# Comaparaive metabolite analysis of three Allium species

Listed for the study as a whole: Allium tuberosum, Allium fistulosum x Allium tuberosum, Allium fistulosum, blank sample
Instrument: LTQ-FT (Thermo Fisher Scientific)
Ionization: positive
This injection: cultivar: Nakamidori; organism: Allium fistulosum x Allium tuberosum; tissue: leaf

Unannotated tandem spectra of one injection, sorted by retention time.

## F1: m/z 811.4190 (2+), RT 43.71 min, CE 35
MZ	1165.547	1164.606	788.609	787.810	737.460	736.580	722.651	681.020	680.092	666.122
Int.	11	16	12	8	20	100	12	9	51	14

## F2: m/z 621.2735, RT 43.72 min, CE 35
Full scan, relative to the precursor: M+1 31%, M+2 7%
MZ	594.295	593.319	590.229	589.270	562.289	561.309	534.324	533.316	529.137	487.239
Int.	5	27	2	10	20	100	1	5	2	2

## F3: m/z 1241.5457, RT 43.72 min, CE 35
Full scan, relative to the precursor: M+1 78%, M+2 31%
MZ	1224.013	1196.972	1181.744	1177.282	1171.281	1076.659	927.631	915.864	811.308	506.325
Int.	89	46	84	46	39	53	81	72	100	64

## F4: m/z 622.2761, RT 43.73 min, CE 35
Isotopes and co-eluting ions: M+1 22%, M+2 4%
MZ	594.272	593.297	590.378	589.269	563.304	562.267	561.294	534.332	533.275	529.241
Int.	12	29	5	12	3	46	100	2	4	2

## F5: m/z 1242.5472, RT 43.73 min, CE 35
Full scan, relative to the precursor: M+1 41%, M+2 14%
MZ	1223.330	1209.454	1154.693	1079.595	1057.710	968.630	837.191	647.395	533.386	416.127
Int.	100	55	70	86	63	53	56	79	86	65

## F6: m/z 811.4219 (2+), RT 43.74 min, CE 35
MZ	1165.632	1164.492	801.699	788.090	737.538	736.613	722.449	680.543	679.879	666.080
Int.	9	16	7	14	15	100	8	30	25	14

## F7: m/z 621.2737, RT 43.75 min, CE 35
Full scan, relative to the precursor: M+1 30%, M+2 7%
MZ	594.317	593.310	590.252	589.244	562.255	561.252	534.387	533.349	529.178	487.284
Int.	6	27	2	11	19	100	1	5	2	2

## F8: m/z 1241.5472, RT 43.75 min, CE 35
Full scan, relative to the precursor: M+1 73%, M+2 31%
MZ	1222.654	1219.072	1213.492	1212.286	1209.620	1208.478	1105.638	737.462	567.379	502.430
Int.	55	94	93	47	53	100	83	58	53	79

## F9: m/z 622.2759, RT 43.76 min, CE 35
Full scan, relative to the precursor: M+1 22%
MZ	594.286	593.303	590.262	589.255	563.265	562.291	561.298	533.318	529.232	487.280
Int.	14	25	4	10	3	44	100	3	2	2

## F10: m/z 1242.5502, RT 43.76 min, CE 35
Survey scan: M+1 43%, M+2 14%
MZ	1223.666	1214.408	1209.470	1185.577	1094.178	1059.354	1004.423	973.403	621.483	417.496
Int.	29	72	34	29	67	38	100	43	33	49

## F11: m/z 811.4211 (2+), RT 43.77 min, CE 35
MZ	1221.594	1165.520	1164.543	788.118	737.491	736.570	722.650	681.056	680.149	665.989
Int.	8	10	15	17	20	100	11	8	50	13

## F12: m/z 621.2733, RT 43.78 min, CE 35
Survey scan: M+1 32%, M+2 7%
MZ	594.428	593.355	590.383	589.244	562.272	561.313	534.436	533.286	529.169	487.269
Int.	6	30	2	10	23	100	1	5	2	2

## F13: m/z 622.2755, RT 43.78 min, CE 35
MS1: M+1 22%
MZ	594.326	593.365	590.292	589.201	563.288	562.285	561.322	534.319	533.323	529.266
Int.	16	26	6	11	6	57	100	3	5	2

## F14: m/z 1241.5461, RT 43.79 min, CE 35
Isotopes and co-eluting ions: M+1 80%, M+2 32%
MZ	1213.767	1205.913	1120.006	1091.934	1084.661	956.877	916.697	619.275	607.137	432.277
Int.	74	96	69	54	54	64	66	57	67	100

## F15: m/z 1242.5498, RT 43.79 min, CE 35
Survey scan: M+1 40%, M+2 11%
MZ	1179.537	1156.978	1121.963	1107.470	975.374	917.736	697.241	646.984	621.371	533.199
Int.	55	50	54	73	66	45	66	78	100	60

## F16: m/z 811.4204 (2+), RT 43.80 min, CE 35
MZ	1221.590	1165.542	1164.589	1065.501	788.129	737.459	736.590	681.015	680.090	666.501
Int.	7	9	18	7	18	22	100	9	48	10

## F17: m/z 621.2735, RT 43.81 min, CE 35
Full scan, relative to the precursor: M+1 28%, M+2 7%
MZ	594.396	593.317	590.260	589.197	562.337	561.299	534.370	533.333	529.165	487.267
Int.	5	27	2	10	19	100	1	5	3	2

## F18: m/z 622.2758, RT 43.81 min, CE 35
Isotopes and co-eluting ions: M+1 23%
MZ	594.324	593.348	590.271	589.263	563.280	562.303	561.313	534.301	533.310	529.224
Int.	21	27	9	12	7	67	100	3	5	2

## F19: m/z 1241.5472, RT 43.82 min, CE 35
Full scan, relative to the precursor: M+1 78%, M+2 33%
MZ	1218.946	1196.510	1181.072	988.029	983.007	930.620	914.458	811.664	383.344	358.063
Int.	100	60	28	70	84	40	69	47	47	39

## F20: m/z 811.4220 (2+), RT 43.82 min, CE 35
MZ	1165.580	1164.544	793.177	788.157	737.545	736.635	722.587	680.515	679.787	666.010
Int.	11	17	9	20	15	100	14	30	28	13

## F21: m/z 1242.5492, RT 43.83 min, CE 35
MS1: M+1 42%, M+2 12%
MZ	1213.821	1201.809	1192.727	1161.522	1130.752	1027.997	975.658	947.803	879.144	648.225
Int.	36	38	82	38	66	100	69	48	38	45

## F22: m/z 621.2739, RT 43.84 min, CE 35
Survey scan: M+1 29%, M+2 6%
MZ	594.392	593.322	590.304	589.236	562.339	561.292	534.290	533.300	529.198	487.316
Int.	6	27	1	10	22	100	1	5	2	2

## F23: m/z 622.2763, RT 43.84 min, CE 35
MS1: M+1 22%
MZ	594.325	593.282	590.187	589.241	563.348	562.262	561.279	534.350	533.324	529.218
Int.	13	26	5	10	3	43	100	2	4	3

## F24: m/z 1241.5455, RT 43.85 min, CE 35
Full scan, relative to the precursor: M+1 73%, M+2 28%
MZ	1223.979	1209.351	1208.647	1205.990	1196.881	871.753	811.336	621.241	591.017	564.572
Int.	76	90	62	57	78	100	84	90	83	68

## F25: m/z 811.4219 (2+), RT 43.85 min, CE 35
MZ	1165.602	1164.541	801.963	793.230	788.134	737.465	736.587	681.028	680.089	666.057
Int.	9	20	8	8	20	18	100	10	49	14

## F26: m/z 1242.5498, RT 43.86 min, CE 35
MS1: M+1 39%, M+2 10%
MZ	1211.880	1209.700	1134.618	1080.389	1023.552	975.068	915.160	647.262	642.470	623.425
Int.	49	78	56	58	56	100	68	78	100	67

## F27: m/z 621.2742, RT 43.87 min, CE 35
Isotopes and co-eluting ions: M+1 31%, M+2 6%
MZ	594.351	593.303	590.250	589.279	562.277	561.288	533.296	529.234	487.302
Int.	6	30	2	10	20	100	5	2	1

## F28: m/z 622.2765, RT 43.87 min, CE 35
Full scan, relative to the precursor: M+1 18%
MZ	594.349	593.300	590.254	589.225	563.368	562.284	561.294	534.316	533.343	529.209
Int.	14	26	5	10	4	48	100	2	4	2

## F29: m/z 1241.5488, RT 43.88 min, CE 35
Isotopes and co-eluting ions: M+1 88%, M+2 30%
MZ	1219.630	1218.823	1209.618	1208.572	1194.403	1152.170	979.224	973.701	846.426	782.798
Int.	56	89	92	53	62	100	66	55	57	53

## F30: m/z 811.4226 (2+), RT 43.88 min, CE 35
MZ	1165.560	1164.569	1065.433	788.130	737.572	736.595	722.616	681.044	680.085	666.049
Int.	10	18	8	16	18	100	11	8	45	11

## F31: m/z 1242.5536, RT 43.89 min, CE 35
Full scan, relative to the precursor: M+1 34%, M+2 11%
MZ	1220.037	1202.321	1153.034	1114.197	1103.609	979.926	973.123	732.940	727.359	696.310
Int.	52	56	100	52	64	79	40	40	44	81

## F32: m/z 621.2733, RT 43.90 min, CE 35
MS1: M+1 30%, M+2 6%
MZ	594.398	593.274	590.324	589.251	562.319	561.293	534.348	533.269	529.280	487.292
Int.	6	28	2	11	21	100	1	5	2	2

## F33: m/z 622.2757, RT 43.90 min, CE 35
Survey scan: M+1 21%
MZ	595.338	594.366	593.310	590.236	589.242	563.273	562.268	561.281	534.328	533.323
Int.	2	18	26	6	10	7	61	100	2	4

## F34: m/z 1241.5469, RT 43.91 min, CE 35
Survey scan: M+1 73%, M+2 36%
MZ	1213.552	1180.615	1167.221	980.766	975.369	973.319	819.273	706.381	441.377	403.485
Int.	45	67	48	94	43	50	61	100	86	37

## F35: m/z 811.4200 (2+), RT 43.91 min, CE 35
MZ	1165.542	1164.563	801.756	788.096	737.408	736.577	722.580	681.059	680.071	665.896
Int.	10	16	8	19	17	100	12	11	49	11

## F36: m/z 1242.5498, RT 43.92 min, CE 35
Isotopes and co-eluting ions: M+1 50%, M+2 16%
MZ	1213.615	1209.594	1198.895	1152.726	969.355	961.276	959.726	812.536	802.463	660.421
Int.	24	35	38	100	18	22	19	30	48	23

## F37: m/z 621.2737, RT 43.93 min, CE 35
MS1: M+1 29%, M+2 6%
MZ	594.316	593.288	590.171	589.234	562.247	561.254	534.249	533.310	529.257	487.164
Int.	6	25	2	9	19	100	1	5	2	1

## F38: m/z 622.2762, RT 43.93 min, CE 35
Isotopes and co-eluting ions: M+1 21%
MZ	594.331	593.300	590.240	589.217	563.237	562.310	561.298	534.339	533.313	529.186
Int.	11	27	4	10	3	43	100	2	4	3

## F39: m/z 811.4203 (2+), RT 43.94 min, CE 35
MZ	1165.539	1164.569	1065.494	788.122	737.472	736.564	722.566	680.569	679.829	666.059
Int.	10	18	8	22	20	100	12	25	29	16

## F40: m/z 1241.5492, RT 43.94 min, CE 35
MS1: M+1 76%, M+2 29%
MZ	1219.010	1121.874	1007.348	984.660	974.662	973.556	963.164	925.356	810.541	617.292
Int.	25	32	26	30	30	100	29	33	34	22

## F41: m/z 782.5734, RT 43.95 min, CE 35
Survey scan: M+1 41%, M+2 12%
MZ	764.271	760.854	708.488	684.809	637.464	599.607	520.414	515.932	502.381	439.819
Int.	19	10	13	9	13	15	29	24	100	9

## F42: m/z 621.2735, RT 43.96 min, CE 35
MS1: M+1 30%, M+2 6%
MZ	594.382	593.293	590.246	589.248	562.316	561.250	533.295	529.216	487.245
Int.	6	28	2	11	18	100	4	3	2

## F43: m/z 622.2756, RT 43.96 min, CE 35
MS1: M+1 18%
MZ	594.309	593.300	590.259	589.253	563.375	562.279	561.293	534.398	533.304	529.186
Int.	13	28	5	10	3	45	100	2	5	2

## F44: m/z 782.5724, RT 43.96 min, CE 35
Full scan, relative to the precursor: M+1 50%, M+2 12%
MZ	737.112	722.537	708.499	684.006	620.548	540.310	538.263	520.193	516.230	502.329
Int.	28	17	19	19	54	20	33	49	87	100

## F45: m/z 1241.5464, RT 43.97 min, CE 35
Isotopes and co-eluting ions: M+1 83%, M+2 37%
MZ	1226.298	1218.213	1209.477	1205.638	1187.734	1176.753	1083.398	973.313	962.161	807.610
Int.	59	95	95	70	100	45	55	51	62	68

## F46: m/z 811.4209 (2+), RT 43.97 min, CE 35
MZ	1165.540	1164.537	788.577	787.830	737.480	736.608	722.629	681.027	680.106	666.007
Int.	10	16	9	11	18	100	12	11	54	12

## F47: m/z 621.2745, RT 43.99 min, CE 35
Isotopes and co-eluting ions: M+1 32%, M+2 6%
MZ	594.381	593.330	590.409	589.242	562.256	561.283	534.354	533.293	529.302	487.264
Int.	6	27	2	9	20	100	1	4	2	2

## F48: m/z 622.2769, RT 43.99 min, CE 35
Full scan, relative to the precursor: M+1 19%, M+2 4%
MZ	594.317	593.258	590.254	589.254	563.236	562.278	561.261	534.365	533.376	529.243
Int.	13	27	4	9	4	46	100	2	4	3

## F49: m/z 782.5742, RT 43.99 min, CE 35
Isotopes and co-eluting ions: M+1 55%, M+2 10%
MZ	764.472	763.392	760.465	736.035	722.131	698.767	613.800	520.527	516.127	502.312
Int.	32	26	32	27	27	36	41	100	58	61

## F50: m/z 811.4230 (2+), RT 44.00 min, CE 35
MZ	1165.581	1164.568	1065.509	788.283	737.412	736.547	722.612	680.615	679.825	666.055
Int.	10	16	6	22	15	100	15	30	31	14

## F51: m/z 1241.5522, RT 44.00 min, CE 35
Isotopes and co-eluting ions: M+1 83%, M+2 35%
MZ	1169.964	1078.616	970.810	968.160	962.404	810.518	759.632	717.287	619.494	602.429
Int.	55	68	36	80	100	36	37	35	45	40

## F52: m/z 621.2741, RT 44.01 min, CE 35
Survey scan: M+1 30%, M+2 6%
MZ	594.278	593.265	590.332	589.283	562.359	561.294	534.352	533.287	529.229	487.287
Int.	6	25	2	11	22	100	1	4	2	2

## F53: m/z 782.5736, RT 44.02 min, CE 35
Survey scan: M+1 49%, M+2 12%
MZ	763.957	722.630	684.388	641.681	634.103	573.057	520.283	516.186	503.100	502.304
Int.	24	16	14	37	13	21	100	24	13	79

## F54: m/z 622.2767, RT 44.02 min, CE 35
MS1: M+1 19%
MZ	594.312	593.304	590.353	589.284	563.284	562.279	561.320	534.301	533.277	529.256
Int.	13	29	5	10	4	46	100	2	5	2

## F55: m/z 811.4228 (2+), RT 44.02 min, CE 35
MZ	1221.603	1165.541	1164.539	788.111	737.489	736.599	722.681	680.905	680.063	666.090
Int.	7	10	18	21	21	100	12	8	49	13

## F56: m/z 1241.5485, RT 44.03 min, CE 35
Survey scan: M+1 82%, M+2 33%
MZ	1213.755	1212.749	1205.807	1197.523	1181.783	974.462	916.450	697.678	654.978	432.093
Int.	100	52	41	31	30	74	43	77	30	60

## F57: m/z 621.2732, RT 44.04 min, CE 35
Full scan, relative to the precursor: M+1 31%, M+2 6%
MZ	594.299	593.346	590.336	589.244	562.292	561.308	534.409	533.355	529.244	487.373
Int.	5	28	2	11	21	100	1	5	3	2

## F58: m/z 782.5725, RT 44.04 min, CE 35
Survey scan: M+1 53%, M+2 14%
MZ	751.988	713.472	708.192	641.447	640.351	599.430	520.325	516.033	502.368	501.494
Int.	22	18	16	25	14	32	95	28	100	12

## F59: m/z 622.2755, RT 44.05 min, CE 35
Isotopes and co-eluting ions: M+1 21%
MZ	594.293	593.284	590.268	589.282	563.339	562.262	561.289	534.372	533.313	529.265
Int.	14	28	5	10	3	50	100	2	5	2

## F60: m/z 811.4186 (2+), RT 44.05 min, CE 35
MZ	1165.572	1164.554	793.161	788.137	737.505	736.577	722.605	680.989	680.106	666.469
Int.	10	17	9	17	20	100	14	11	47	7

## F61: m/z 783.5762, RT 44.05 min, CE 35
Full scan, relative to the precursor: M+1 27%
MZ	774.345	736.985	701.859	626.322	620.853	599.729	521.409	520.308	503.431	502.304
Int.	15	15	25	16	13	12	18	79	38	100

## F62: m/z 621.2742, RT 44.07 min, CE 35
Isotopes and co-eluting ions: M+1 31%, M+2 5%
MZ	594.270	593.263	590.400	589.312	562.268	561.268	534.305	533.303	529.232	487.333
Int.	6	26	2	9	21	100	1	5	2	2

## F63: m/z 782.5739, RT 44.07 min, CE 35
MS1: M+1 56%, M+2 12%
MZ	763.458	641.577	620.459	596.461	520.424	517.985	516.077	514.377	502.258	381.331
Int.	13	13	13	16	36	12	16	16	100	15

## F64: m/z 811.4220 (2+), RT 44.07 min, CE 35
MZ	1165.619	1164.581	788.556	787.845	737.523	736.603	722.617	681.048	680.056	666.039
Int.	8	12	10	9	14	100	12	8	44	12

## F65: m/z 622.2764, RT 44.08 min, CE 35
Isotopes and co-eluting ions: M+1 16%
MZ	594.284	593.306	590.377	589.283	563.288	562.276	561.298	534.404	533.280	529.277
Int.	15	26	5	11	5	53	100	2	4	2

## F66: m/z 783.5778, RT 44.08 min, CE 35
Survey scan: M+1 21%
MZ	765.253	736.979	693.339	641.377	553.746	521.394	520.361	517.033	503.285	502.518
Int.	30	19	16	23	17	14	42	23	32	100

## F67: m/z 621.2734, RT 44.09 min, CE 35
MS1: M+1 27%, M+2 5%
MZ	594.334	593.314	590.219	589.249	562.264	561.303	534.352	533.280	529.239	487.334
Int.	7	29	2	10	21	100	1	4	2	2

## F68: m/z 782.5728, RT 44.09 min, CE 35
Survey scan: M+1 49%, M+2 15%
MZ	699.146	668.476	641.474	599.170	581.558	573.566	539.501	520.353	502.461	470.338
Int.	9	13	9	8	14	12	14	43	100	15

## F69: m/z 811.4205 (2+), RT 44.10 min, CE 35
MZ	1165.500	1164.542	793.209	788.149	737.516	736.557	681.087	680.417	679.780	666.094
Int.	9	18	8	17	18	100	10	21	27	12

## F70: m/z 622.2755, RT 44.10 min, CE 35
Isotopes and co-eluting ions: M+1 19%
MZ	594.281	593.306	590.332	589.280	563.340	562.247	561.301	534.342	533.279	529.241
Int.	14	28	5	10	5	48	100	2	5	2

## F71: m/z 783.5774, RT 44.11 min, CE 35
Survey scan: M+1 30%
MZ	739.115	709.978	620.484	599.488	520.259	517.057	503.302	502.324	490.394	443.236
Int.	15	25	13	18	96	23	51	100	18	25

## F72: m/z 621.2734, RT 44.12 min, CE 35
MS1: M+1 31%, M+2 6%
MZ	594.292	593.287	590.409	589.252	562.281	561.226	534.366	533.281	529.297	487.161
Int.	6	28	1	10	19	100	1	5	3	2

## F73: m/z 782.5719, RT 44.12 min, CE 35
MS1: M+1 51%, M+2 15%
MZ	736.096	664.637	647.405	623.657	620.636	547.931	520.645	503.505	502.336	405.962
Int.	11	24	11	17	14	12	37	33	100	12

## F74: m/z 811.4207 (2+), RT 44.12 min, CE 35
MZ	1165.581	1164.571	788.550	787.788	737.582	736.592	722.731	681.025	680.088	666.521
Int.	9	16	14	11	20	100	12	9	47	6

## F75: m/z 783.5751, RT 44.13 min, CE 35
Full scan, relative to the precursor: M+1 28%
MZ	764.770	718.275	601.178	599.461	520.386	517.361	515.244	503.282	502.358	281.271
Int.	17	12	10	21	100	23	25	28	73	18

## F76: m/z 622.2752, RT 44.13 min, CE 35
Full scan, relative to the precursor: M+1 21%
MZ	594.335	593.284	590.253	589.235	563.220	562.279	561.291	534.304	533.350	529.191
Int.	16	26	6	10	6	58	100	3	4	2

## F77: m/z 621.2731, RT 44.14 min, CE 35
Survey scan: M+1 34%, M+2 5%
MZ	594.386	593.298	590.296	589.238	562.228	561.253	534.325	533.295	529.205	487.272
Int.	6	28	2	9	18	100	1	5	3	2

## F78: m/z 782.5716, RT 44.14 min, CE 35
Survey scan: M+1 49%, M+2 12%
MZ	752.079	703.797	652.740	641.466	621.338	520.430	516.185	505.005	502.447	477.280
Int.	39	78	28	44	33	90	57	31	100	31

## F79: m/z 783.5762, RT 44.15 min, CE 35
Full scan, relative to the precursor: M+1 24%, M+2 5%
MZ	737.761	723.181	635.969	620.234	616.796	599.662	520.321	517.312	503.311	502.252
Int.	12	24	12	30	11	12	79	10	50	100

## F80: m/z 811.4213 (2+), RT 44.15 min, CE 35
MZ	1164.582	793.449	788.082	737.620	736.921	736.292	722.613	680.568	679.864	666.055
Int.	28	16	29	25	83	100	20	52	45	21

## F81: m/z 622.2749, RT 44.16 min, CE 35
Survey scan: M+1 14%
MZ	594.308	593.325	590.275	589.248	563.282	562.290	561.328	534.338	533.345	487.323
Int.	13	25	4	10	5	48	100	2	5	2

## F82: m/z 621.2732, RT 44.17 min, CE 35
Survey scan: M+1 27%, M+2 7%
MZ	594.280	593.263	590.317	589.266	562.285	561.250	534.390	533.279	529.198	487.276
Int.	6	28	2	11	22	100	2	4	2	2

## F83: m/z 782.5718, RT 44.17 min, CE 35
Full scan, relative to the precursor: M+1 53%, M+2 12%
MZ	766.744	763.279	709.755	704.477	645.475	620.412	520.451	502.173	449.073	278.930
Int.	30	22	44	15	24	30	100	85	24	16

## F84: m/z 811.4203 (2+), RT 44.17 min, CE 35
MZ	1165.586	1164.572	793.136	788.168	737.571	736.635	722.632	681.038	680.119	666.493
Int.	9	14	6	16	17	100	13	7	47	8

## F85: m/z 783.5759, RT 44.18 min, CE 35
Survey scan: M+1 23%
MZ	728.212	684.804	621.718	599.471	521.568	520.318	516.940	503.328	502.320	477.779
Int.	10	8	8	15	14	61	24	10	100	9

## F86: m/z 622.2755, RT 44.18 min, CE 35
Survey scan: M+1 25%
MZ	594.324	593.297	590.271	589.306	563.377	562.245	561.286	534.358	533.300	487.301
Int.	14	27	5	11	3	44	100	2	4	2

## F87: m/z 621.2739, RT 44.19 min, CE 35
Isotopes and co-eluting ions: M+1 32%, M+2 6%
MZ	594.289	593.285	590.335	589.243	562.262	561.278	534.366	533.339	529.207	487.291
Int.	5	29	2	12	15	100	1	4	2	2

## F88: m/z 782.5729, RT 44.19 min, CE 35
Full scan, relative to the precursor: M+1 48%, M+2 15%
MZ	763.429	755.255	690.267	668.171	641.299	637.946	615.541	581.249	520.347	502.475
Int.	27	31	19	16	27	18	18	16	100	75

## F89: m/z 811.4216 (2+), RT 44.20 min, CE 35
MZ	1165.525	1164.526	1065.564	788.130	737.043	736.367	722.650	680.487	679.790	666.074
Int.	16	26	13	29	86	100	18	43	44	18

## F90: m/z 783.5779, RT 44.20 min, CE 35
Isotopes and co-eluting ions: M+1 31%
MZ	755.239	752.736	621.585	620.376	599.509	521.247	520.309	503.438	502.338	349.390
Int.	8	10	10	12	9	17	89	12	100	13

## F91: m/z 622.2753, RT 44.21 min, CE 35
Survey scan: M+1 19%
MZ	594.338	593.357	590.263	589.234	563.364	562.310	561.318	534.379	533.347	529.215
Int.	13	28	5	9	4	47	100	3	4	2

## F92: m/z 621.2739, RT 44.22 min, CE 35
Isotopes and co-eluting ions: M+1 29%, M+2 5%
MZ	594.403	593.285	590.361	589.240	562.252	561.260	533.287	529.310	487.320
Int.	5	25	1	9	17	100	5	3	2

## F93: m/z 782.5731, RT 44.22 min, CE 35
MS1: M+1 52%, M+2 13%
MZ	760.541	736.043	716.473	701.559	599.520	520.347	502.321	477.307	335.237	261.951
Int.	14	17	29	31	15	49	100	20	18	15

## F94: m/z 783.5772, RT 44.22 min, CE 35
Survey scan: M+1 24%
MZ	764.262	709.048	641.665	613.796	521.432	520.177	503.298	502.369	491.350	446.477
Int.	8	11	8	7	14	55	24	100	13	9

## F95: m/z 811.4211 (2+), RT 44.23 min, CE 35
MZ	1165.491	1164.500	793.230	788.080	737.026	736.317	722.612	681.066	680.119	666.069
Int.	19	26	14	31	100	92	22	13	89	24

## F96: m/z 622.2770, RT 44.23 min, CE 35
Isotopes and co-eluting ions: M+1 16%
MZ	594.341	593.333	590.196	589.232	563.220	562.309	561.287	534.321	533.342	529.200
Int.	15	27	5	10	4	50	100	3	5	2

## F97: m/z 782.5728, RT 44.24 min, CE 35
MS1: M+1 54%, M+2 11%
MZ	764.421	723.638	620.524	619.560	599.516	583.284	521.127	520.081	502.221	451.010
Int.	26	11	22	20	15	17	22	57	100	15

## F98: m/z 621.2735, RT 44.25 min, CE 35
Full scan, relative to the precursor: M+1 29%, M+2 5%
MZ	594.366	593.258	590.244	589.242	562.331	561.238	534.404	533.286	529.204	487.181
Int.	6	26	2	11	20	100	1	4	2	2

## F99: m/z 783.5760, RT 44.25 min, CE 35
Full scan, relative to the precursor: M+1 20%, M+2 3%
MZ	765.959	764.880	747.716	694.100	651.405	553.676	520.389	504.518	503.529	502.284
Int.	17	12	10	10	13	14	77	16	37	100

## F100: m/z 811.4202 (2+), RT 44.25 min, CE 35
MZ	1165.557	1164.571	788.453	787.830	737.496	736.611	722.388	680.982	680.089	666.065
Int.	11	17	8	11	19	100	8	9	46	13

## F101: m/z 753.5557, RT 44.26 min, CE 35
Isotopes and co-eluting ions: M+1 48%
MZ	736.278	735.373	729.650	717.593	699.593	675.452	613.899	501.499	497.146	485.105
Int.	32	100	25	35	23	34	20	25	20	35

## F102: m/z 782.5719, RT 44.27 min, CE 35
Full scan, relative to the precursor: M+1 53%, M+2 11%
MZ	736.173	724.603	680.314	599.696	520.369	502.667	500.913	483.558	353.260	312.991
Int.	15	16	25	19	71	100	25	15	17	13

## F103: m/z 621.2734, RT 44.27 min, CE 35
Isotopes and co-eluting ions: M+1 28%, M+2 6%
MZ	594.265	593.329	590.384	589.237	562.303	561.261	534.316	533.356	529.215	487.218
Int.	6	27	2	11	16	100	1	5	2	1

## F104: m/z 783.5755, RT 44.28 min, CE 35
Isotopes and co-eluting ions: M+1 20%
MZ	746.212	629.597	623.211	587.520	561.330	521.162	520.295	509.113	503.515	502.345
Int.	6	6	9	12	9	9	69	7	17	100

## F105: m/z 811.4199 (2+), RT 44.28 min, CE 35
MZ	1165.566	1164.541	801.767	788.053	737.162	736.309	722.611	680.501	679.796	666.098
Int.	12	23	11	23	100	73	19	41	42	21

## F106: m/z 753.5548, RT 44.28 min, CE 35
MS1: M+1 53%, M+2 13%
MZ	739.593	736.380	735.467	721.319	717.405	675.425	641.345	610.661	589.394	577.546
Int.	47	34	77	25	100	41	48	40	46	24

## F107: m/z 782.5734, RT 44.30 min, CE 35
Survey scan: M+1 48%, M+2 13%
MZ	736.242	722.170	708.513	705.388	701.396	641.798	520.378	502.382	454.802	311.887
Int.	14	22	24	14	12	13	45	100	20	32

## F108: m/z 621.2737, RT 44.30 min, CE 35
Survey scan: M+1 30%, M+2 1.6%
MZ	594.382	593.285	590.287	589.256	562.345	561.256	534.328	533.336	529.186	487.248
Int.	6	27	2	9	20	100	1	5	2	1

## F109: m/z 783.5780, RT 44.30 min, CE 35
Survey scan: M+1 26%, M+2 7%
MZ	764.912	764.273	641.489	599.111	521.551	520.364	516.792	504.865	503.455	502.427
Int.	24	21	16	15	35	68	35	12	45	100

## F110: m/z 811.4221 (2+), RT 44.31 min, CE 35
MZ	1165.559	1164.529	793.204	788.098	737.039	736.350	722.454	680.578	679.845	666.060
Int.	16	24	13	30	100	83	15	46	46	21

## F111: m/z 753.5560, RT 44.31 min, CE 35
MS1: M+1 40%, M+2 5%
MZ	739.193	738.287	735.430	717.213	679.419	591.387	501.168	481.074	385.268	313.246
Int.	25	22	100	18	14	14	16	14	11	20

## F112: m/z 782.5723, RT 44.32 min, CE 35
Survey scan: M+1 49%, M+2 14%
MZ	764.707	722.404	677.259	651.701	632.870	597.625	553.907	520.422	519.425	502.331
Int.	15	18	16	16	9	8	23	31	17	100

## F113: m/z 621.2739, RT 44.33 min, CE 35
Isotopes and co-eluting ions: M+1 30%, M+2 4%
MZ	594.355	593.269	590.323	589.257	562.267	561.287	533.285	529.226	487.279
Int.	6	25	2	10	15	100	4	2	1

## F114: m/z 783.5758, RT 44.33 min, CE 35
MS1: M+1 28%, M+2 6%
MZ	765.195	760.854	620.028	599.521	558.784	555.371	520.225	503.288	502.288	443.171
Int.	10	13	10	10	9	10	50	28	100	17

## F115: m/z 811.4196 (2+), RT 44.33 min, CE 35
MZ	1165.571	1164.538	793.593	788.086	737.510	736.559	722.664	680.506	679.842	666.132
Int.	10	16	8	16	19	100	13	30	24	12

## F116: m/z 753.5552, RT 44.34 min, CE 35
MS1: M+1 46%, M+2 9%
MZ	735.239	726.769	699.104	675.635	641.097	628.729	623.481	610.457	591.431	313.381
Int.	100	28	17	20	21	17	21	20	31	17

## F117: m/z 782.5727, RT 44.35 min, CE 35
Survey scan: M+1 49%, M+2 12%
MZ	764.710	724.137	641.655	640.923	639.587	548.280	520.495	502.380	479.233	465.441
Int.	12	6	16	9	8	13	18	100	7	11

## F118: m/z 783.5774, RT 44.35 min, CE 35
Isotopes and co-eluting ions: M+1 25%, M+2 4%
MZ	764.924	642.723	621.564	607.186	521.433	520.383	517.056	503.308	502.345	457.311
Int.	32	13	12	15	22	90	12	40	100	16
